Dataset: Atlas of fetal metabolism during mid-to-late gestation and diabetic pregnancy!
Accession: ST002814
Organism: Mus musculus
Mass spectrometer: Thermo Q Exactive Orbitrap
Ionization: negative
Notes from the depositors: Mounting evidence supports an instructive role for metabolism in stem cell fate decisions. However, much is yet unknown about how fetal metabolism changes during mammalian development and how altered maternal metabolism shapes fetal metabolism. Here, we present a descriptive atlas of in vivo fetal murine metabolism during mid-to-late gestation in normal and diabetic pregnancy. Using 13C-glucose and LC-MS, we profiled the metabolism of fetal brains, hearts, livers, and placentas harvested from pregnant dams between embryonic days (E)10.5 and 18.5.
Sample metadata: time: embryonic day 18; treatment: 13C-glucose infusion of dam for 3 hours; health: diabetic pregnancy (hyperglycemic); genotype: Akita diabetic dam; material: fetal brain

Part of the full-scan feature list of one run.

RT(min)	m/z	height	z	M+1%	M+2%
1.49	892.5664	1.1e5	1	61	-
1.49	750.5389	8.5e4	1	47	-
1.49	326.1457	7.8e4	-	-	-
1.49	714.5052	6.4e4	-	-	-
1.49	564.3416	6.3e4	-	-	-
1.49	321.1722	6.0e4	-	-	-
1.49	368.2611	5.9e4	-	-	-
1.49	742.5360	5.7e4	-	-	-
1.49	121.5717	5.6e4	-	-	-
1.49	136.8211	5.6e4	-	-	-
1.49	546.9423	5.5e4	-	-	-
1.49	255.3368	5.5e4	-	-	-
1.49	295.1221	5.3e4	-	-	-
1.49	345.1280	5.3e4	-	-	-
1.49	70.8158	5.1e4	-	-	-
1.49	88.2848	5.0e4	-	-	-
1.49	384.3101	4.9e4	-	-	-
1.49	184.9869	4.1e4	-	-	-
1.54	279.2319	2.2e5	-	-	-
1.54	485.2329	1.9e5	3	64	-
1.54	469.2467	1.8e5	-	-	-
1.54	305.2470	1.7e5	-	-	-
1.54	485.3487	1.5e5	1	25	-
1.54	267.0911	1.5e5	-	-	-
1.54	816.5346	1.4e5	1	55	-
1.54	285.2210	1.4e5	-	-	-
1.54	357.2992	1.4e5	-	-	-
1.54	326.2685	1.3e5	-	-	-
1.54	227.1532	1.3e5	-	-	-
1.54	555.2702	1.2e5	-	-	-
1.54	265.1467	1.1e5	-	-	-
1.54	88.0611	1.1e5	-	-	-
1.54	91.1757	1.1e5	-	-	-
1.54	359.1437	1.0e5	-	-	-
1.54	509.2858	9.3e4	-	-	-
1.54	329.2472	9.2e4	-	-	-
1.54	182.8966	8.1e4	-	-	-
1.54	341.1773	7.3e4	-	-	-
1.54	251.2004	7.3e4	-	-	-
1.54	269.1304	7.0e4	-	-	-
1.54	183.0095	6.2e4	-	-	-
1.54	225.1845	6.2e4	-	-	-
1.54	814.5220	6.0e4	-	-	-
1.54	90.9517	2.7e4	-	-	-
1.59	298.2371	2.0e5	-	-	-
1.59	255.1240	1.8e5	-	-	-
1.59	271.2266	1.6e5	-	-	-
1.59	433.1531	1.5e5	-	-	-
1.59	255.3424	1.3e5	-	-	-
1.59	511.1471	1.3e5	-	-	-
1.59	716.5210	1.2e5	1	49	-
1.59	91.2425	1.2e5	-	-	-
1.59	340.2477	1.2e5	-	-	-
1.59	310.3103	1.0e5	-	-	-
1.59	291.1232	1.0e5	-	-	-
1.59	485.1502	1.0e5	-	-	-
1.59	270.2064	9.9e4	-	-	-
1.59	299.2577	9.7e4	-	-	-
1.59	313.0772	8.4e4	-	-	-
1.59	485.3378	7.5e4	-	-	-
1.59	485.3822	7.2e4	-	-	-
1.59	248.0787	7.1e4	-	-	-
1.59	403.1873	6.4e4	-	-	-
1.59	91.2872	6.2e4	-	-	-
1.59	391.2467	6.1e4	-	-	-
1.59	297.2787	5.4e4	-	-	-
1.59	88.1725	5.4e4	-	-	-
1.59	362.2352	5.3e4	-	-	-
1.59	307.2630	5.2e4	-	-	-
1.59	283.3919	4.9e4	-	-	-
1.59	421.2241	4.7e4	-	-	-
1.59	79.9553	4.4e4	-	-	-
1.59	486.5735	4.3e4	-	-	-
1.59	88.1714	3.0e4	-	-	-
1.64	296.2579	2.1e5	-	-	-
1.64	226.2162	2.1e5	-	-	-
1.64	412.1872	1.7e5	-	-	-
1.64	239.0584	1.7e5	-	-	-
1.64	265.1068	1.4e5	-	-	-
1.64	294.2422	1.3e5	-	-	-
1.64	280.2838	1.2e5	-	-	-
1.64	241.1796	1.2e5	-	-	-
1.64	70.0658	1.2e5	-	-	-
1.64	227.2152	1.1e5	-	-	-
1.64	293.1750	9.4e4	-	-	-
1.64	276.2320	8.6e4	-	-	-
1.64	329.2679	7.8e4	-	-	-
1.64	197.1531	7.4e4	-	-	-
1.64	213.1481	7.4e4	-	-	-
1.64	763.5570	7.2e4	1	63	-
1.64	183.1374	7.1e4	-	-	-
1.64	524.2962	6.7e4	-	-	-
1.64	568.2655	5.4e4	-	-	-
1.64	85.1704	4.8e4	-	-	-
1.64	301.2003	3.9e4	-	-	-
1.64	182.9777	3.8e4	-	-	-
1.69	478.2912	1.7e5	1	30	-
1.69	249.0309	1.6e5	-	-	-
1.69	500.2753	1.5e5	1	33	-
1.69	308.2218	1.3e5	-	-	-
